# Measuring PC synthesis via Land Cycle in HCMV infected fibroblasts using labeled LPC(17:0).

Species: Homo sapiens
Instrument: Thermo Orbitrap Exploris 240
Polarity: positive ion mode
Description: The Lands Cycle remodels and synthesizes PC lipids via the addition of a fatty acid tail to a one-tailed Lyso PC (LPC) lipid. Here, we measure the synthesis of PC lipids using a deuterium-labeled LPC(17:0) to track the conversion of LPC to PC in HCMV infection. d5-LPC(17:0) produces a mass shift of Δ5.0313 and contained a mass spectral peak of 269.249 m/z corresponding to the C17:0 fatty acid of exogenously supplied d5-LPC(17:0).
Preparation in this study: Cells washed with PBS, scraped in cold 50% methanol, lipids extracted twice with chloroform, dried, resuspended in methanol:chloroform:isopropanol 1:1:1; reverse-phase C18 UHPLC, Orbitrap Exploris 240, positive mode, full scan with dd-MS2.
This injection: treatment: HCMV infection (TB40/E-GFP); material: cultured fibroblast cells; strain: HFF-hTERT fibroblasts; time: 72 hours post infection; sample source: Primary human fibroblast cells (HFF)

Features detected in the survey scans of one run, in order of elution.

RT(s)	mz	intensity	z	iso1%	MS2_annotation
527	841.716	3.5e6	1	54	C49H98N2O6P+
530	642.567	6.0e7	1	42	C38H72O6 [M+NH4]+
530	726.661	2.6e7	1	51
530	647.522	7.8e6	-	-
530	481.425	5.8e6	1	32	C30H57O4+
530	792.671	3.0e6	1	56
530	766.656	1.8e6	1	49	C46H88NO7+
530	1300.086	1.4e6	1	83
530	824.697	1.2e6	-	-
530	712.645	8.0e6	1	48
530	1234.360	1.5e6	1	95
530	1295.131	1.2e6	1	82
532	622.613	2.2e6	1	45	Cer 40:1;O2, C40H79NO3 [M+H]+
532	604.603	1.8e6	1	41	C40H78NO2+
533	832.241	1.9e6	1	83
535	648.629	1.3e7	1	50	Cer 42:2;O2, C42H81NO3 [M+H]+
535	630.618	8.7e6	1	45	C42H80NO2+
535	749.750	2.6e6	1	62
535	668.583	1.1e6	-	-
535	1323.167	1.0e6	-	-
538	579.535	1.2e7	1	43	C37H71O4+
538	614.572	6.2e6	1	40	DG 34:0, C37H72O5 [M+NH4]+
538	619.527	4.5e6	1	39
538	698.666	3.6e6	1	44	C43H88NO5+
538	341.305	1.2e6	1	21
538	844.677	1.1e6	1	57
543	640.588	1.6e6	1	42	DG 36:1, C39H74O5 [M+NH4]+
544	870.694	2.7e6	1	58	C50H96NO8P [M+H]+
545	650.645	1.0e6	1	49	C42H84NO3+
546	840.729	1.1e6	1	50	HexCer 44:1;O2, C50H97NO8 [M+H]+
547	768.671	1.1e6	-	-
548	754.692	3.3e7	1	50
548	740.676	7.5e6	1	48	C45H90NO6+
548	828.692	1.5e6	1	48
548	794.687	1.3e6	1	62
553	672.604	6.9e6	-	-
554	675.553	9.3e6	1	44
554	906.259	1.6e6	1	88
559	698.630	4.3e6	1	41	C42H80O6 [M+NH4]+
559	670.598	6.6e7	1	44	C40H76O6 [M+NH4]+
559	509.456	3.6e6	1	34	C32H61O4+
559	672.627	2.2e6	1	54
559	673.607	1.2e6	-	-
560	650.645	9.3e6	1	47	Cer 42:1;O2, C42H83NO3 [M+H]+
560	632.634	6.3e6	1	46	C42H82NO2+
560	751.765	2.0e6	1	60
560	697.612	1.3e6	-	-
562	676.660	1.2e6	1	47
564	696.614	2.1e6	-	-	C42H78O6 [M+NH4]+
564	780.708	1.2e6	-	-
565	341.305	3.7e6	1	23	C21H41O3+
566	607.566	2.9e7	1	43	C39H75O4+
566	642.603	2.0e7	1	44
566	726.697	1.4e7	1	48
566	647.558	1.2e7	1	44
566	928.760	2.2e6	1	62
566	712.681	2.2e6	1	49
566	1272.128	2.0e6	1	86
566	684.650	1.6e6	1	40
566	670.634	1.4e6	1	41
566	912.765	1.3e6	1	61	C57H102NO7+
567	872.710	1.5e6	1	57	PC 42:1, C50H98NO8P [M+H]+
572	898.726	2.0e6	1	54	C52H100NO8P [M+H]+
572	980.278	1.4e6	1	86
575	699.596	1.4e6	1	52
577	856.724	1.7e6	1	62
578	904.760	1.3e6	1	59
584	930.776	1.9e6	1	64
584	914.781	1.5e6	1	64	C57H104NO7+
586	703.585	1.1e7	1	44
586	509.456	3.3e6	-	-	C32H61O4+
586	684.614	1.7e6	1	34	TG 38:0, C41H78O6 [M+NH4]+
586	481.425	1.4e6	-	-	C30H57O4+
586	1385.184	1.3e6	1	46
589	425.363	1.1e6	1	33	C26H49O4+
590	698.629	7.9e7	1	45	C42H80O6 [M+NH4]+
590	782.723	3.9e7	1	54	C48H96NO6+
590	768.708	9.6e6	1	52
590	740.676	5.1e6	1	49
590	726.662	4.0e6	1	49
590	754.692	2.3e6	1	52
590	537.488	2.3e6	1	40
590	660.614	2.3e6	1	49
590	725.642	2.1e6	-	-
590	705.591	1.3e6	-	-
590	1379.225	1.2e6	1	102	C84H164NO12+
590	1384.180	1.1e6	-	-
590	510.460	1.1e6	-	-
592	647.459	2.9e7	1	46
592	1054.297	2.1e6	1	90
593	724.645	1.8e6	-	-
596	900.741	1.2e6	1	58
600	932.791	1.1e6	1	59
603	884.755	1.4e6	1	59
604	687.676	2.0e6	1	46
611	1128.316	1.3e6	1	107
613	762.661	1.2e6	1	50	TG 44:3, C47H84O6 [M+NH4]+
616	726.660	6.7e7	1	49	C44H88NO6+
616	810.754	3.5e7	1	56
616	731.616	9.7e6	1	49
616	796.739	8.3e6	1	56	C49H98NO6+
616	754.694	2.4e6	1	57
616	753.672	1.7e6	-	-
616	712.645	1.4e6	1	44	TG 40:0, C43H82O6 [M+NH4]+
617	782.723	1.9e6	1	52
617	425.363	1.5e6	1	26	C26H49O4+
617	1419.006	1.1e6	1	85
618	768.708	4.2e6	1	51
618	912.765	2.6e6	1	64
618	537.488	2.3e6	1	34	C34H65O4+
618	509.456	1.4e6	1	34
618	1435.287	1.4e6	1	98
618	918.812	1.1e6	1	65
618	1440.243	1.1e6	1	103
620	674.630	1.2e6	1	49
625	752.677	1.1e6	-	-
629	1202.334	1.1e6	1	114
630	912.788	1.3e6	1	60
630	888.766	1.2e6	1	59
634	764.677	1.2e6	1	58
636	914.781	1.4e6	1	58
645	796.739	2.1e6	1	49
645	782.726	1.2e6	1	57
646	754.692	3.3e7	1	52	C46H88O6 [M+NH4]+
646	838.786	1.6e7	1	60
646	759.647	6.1e6	1	49
647	824.770	3.8e6	1	53
648	740.677	1.2e6	1	56
655	892.739	1.1e7	1	62	TG 54:8, C57H94O6 [M+NH4]+
655	976.832	5.0e6	1	70
655	897.694	1.9e6	1	62
655	766.692	1.6e6	1	53	TG 44:1, C47H88O6 [M+NH4]+
655	962.817	1.1e6	1	65
662	792.708	1.5e6	1	55
668	952.832	1.8e6	1	63
669	868.739	3.1e6	1	60	C55H98NO6+
669	818.723	1.2e6	1	58
672	915.683	1.6e6	1	61
673	894.754	9.6e7	1	61
673	899.709	1.3e7	1	62
674	922.786	2.0e6	1	70
674	978.848	3.2e7	1	70
674	782.723	2.0e7	1	52
674	866.817	9.8e6	1	63
674	964.833	7.2e6	1	64
674	936.801	3.6e6	1	64
674	852.801	2.9e6	1	64
674	787.679	2.7e6	1	55
674	921.765	2.1e6	-	-
674	950.817	1.4e6	1	66
674	824.770	1.1e6	1	58
677	880.718	4.5e6	1	64
677	844.739	3.3e6	1	61	TG 50:4, C53H94O6 [M+NH4]+
677	768.708	2.9e6	1	45
677	928.832	1.5e6	1	75
677	964.811	1.3e6	1	59
683	794.723	5.7e6	1	56
683	878.817	3.7e6	1	58	C55H108NO6+
683	799.679	1.1e6	1	54
686	875.710	7.7e6	1	61
687	870.755	5.7e7	1	60
687	954.848	2.4e7	1	67
687	940.832	5.5e6	1	63
687	912.801	2.8e6	1	60
687	890.817	1.2e6	1	56
687	926.813	1.2e6	1	62
688	904.832	4.5e6	1	66
688	898.821	1.1e6	1	68
688	825.694	1.5e6	1	56
689	820.739	1.3e7	1	57	TG 48:2, C51H94O6 [M+NH4]+
689	782.723	1.4e6	-	-	C48H96NO6+
690	901.725	2.1e7	1	62
690	924.801	3.7e6	1	67
690	917.699	2.0e6	1	61
690	969.713	1.7e6	1	78
690	599.503	1.1e6	1	38
690	858.754	1.0e6	1	61	TG 51:4, C54H96O6 [M+NH4]+
691	896.770	3.1e8	1	63
691	980.864	6.3e7	1	70
691	966.848	1.4e7	1	68
691	938.817	7.6e6	1	59
691	952.832	3.3e6	1	59
691	923.781	2.7e6	-	-
691	1775.506	1.6e6	1	142
691	1780.461	1.6e6	1	130
694	924.837	5.2e6	1	68
695	846.755	1.7e7	1	57	TG 50:3, C53H96O6 [M+NH4]+
695	930.848	8.1e6	1	68
695	851.710	2.6e6	1	57	C53H96O6 [M+Na]+
695	808.739	2.3e6	1	56
695	1025.958	1.7e6	1	74
695	892.833	1.3e6	1	65
695	917.836	1.1e6	-	-
696	884.770	1.5e6	1	71
701	815.710	1.1e6	1	57
701	918.848	1.1e6	1	70
702	810.755	1.0e7	1	57
702	894.848	3.7e6	1	63
702	834.755	3.4e6	1	54
703	945.713	1.5e6	1	68
